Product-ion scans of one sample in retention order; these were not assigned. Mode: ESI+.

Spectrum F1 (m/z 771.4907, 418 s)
<peaks>
140.139; 226
184.071; 231
221.124; 263
366.245; 220
376.258; 236
415.246; 236
435.149; 226
458.169; 247
559.333; 258
771.484; 999
</peaks>

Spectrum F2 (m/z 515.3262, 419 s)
<peaks>
96.095; 72
104.106; 215
204.092; 80
269.149; 65
306.198; 73
314.815; 66
457.273; 145
458.266; 91
458.293; 72
515.320; 999
</peaks>

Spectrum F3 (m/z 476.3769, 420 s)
<peaks>
98.915; 643
144.096; 620
147.161; 597
161.136; 597
289.195; 666
339.289; 655
387.227; 712
405.185; 999
413.249; 609
476.375; 815
</peaks>

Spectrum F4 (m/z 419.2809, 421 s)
<peaks>
140.073; 52
140.143; 103
276.270; 62
309.197; 60
372.299; 47
390.297; 51
417.226; 60
417.240; 64
417.294; 147
419.275; 999
</peaks>

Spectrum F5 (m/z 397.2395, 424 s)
<peaks>
122.102; 426
135.003; 373
185.117; 366
257.081; 393
287.313; 466
301.140; 373
377.299; 413
395.195; 553
395.276; 533
397.238; 999
</peaks>

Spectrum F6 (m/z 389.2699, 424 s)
<peaks>
122.071; 441
136.932; 470
149.023; 999
163.039; 470
233.105; 548
287.167; 470
293.093; 500
312.847; 529
329.203; 451
331.225; 509
</peaks>

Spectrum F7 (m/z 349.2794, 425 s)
<peaks>
135.073; 263
137.130; 236
145.018; 242
179.142; 999
179.171; 263
187.111; 252
193.162; 247
215.116; 247
293.203; 451
294.215; 236
</peaks>

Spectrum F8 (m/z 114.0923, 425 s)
<peaks>
113.841; 391
114.090; 999
</peaks>

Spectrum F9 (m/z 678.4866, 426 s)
<peaks>
133.089; 717
248.196; 589
270.313; 999
291.232; 909
301.143; 960
310.360; 589
335.262; 615
361.303; 640
422.022; 756
531.167; 679
</peaks>

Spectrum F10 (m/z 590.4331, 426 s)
<peaks>
133.086; 999
153.092; 818
165.090; 623
191.104; 661
270.321; 610
311.224; 661
321.179; 739
387.204; 661
563.162; 623
587.286; 649
</peaks>

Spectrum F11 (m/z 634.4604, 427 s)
<peaks>
133.088; 379
163.111; 407
247.200; 365
270.314; 544
291.231; 999
335.249; 475
349.258; 344
350.281; 344
403.219; 365
529.788; 386
</peaks>

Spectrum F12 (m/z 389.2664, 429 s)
<peaks>
109.105; 883
125.058; 680
149.024; 738
164.124; 810
167.139; 709
248.089; 695
294.311; 695
336.963; 680
361.920; 753
387.232; 999
</peaks>

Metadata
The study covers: Acropora, Porites
Acquired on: maXis
Preparation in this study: Tissue discs extracted in 70% methanol/30% water; Bruker maXis qTOF, water-acetonitrile gradient with 0.1% formic acid, 0.5 ml/min, positive mode data-dependent MS/MS.
Study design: Coral holobionts on remote reef islands were sampled along transects across the interface with competing algae or other corals. Samples A to E run from coral, through the interaction zone, into the competitor. The study tests how self versus non-self interactions change the coral metabolome.
Material: coral or algae tissue disc
Method: maXis qTOF positive mode
Transect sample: B
Extract: 70% methanol
Setting: Malden island
Title: Southern Line Islands Coral Interactions metabolome
MassIVE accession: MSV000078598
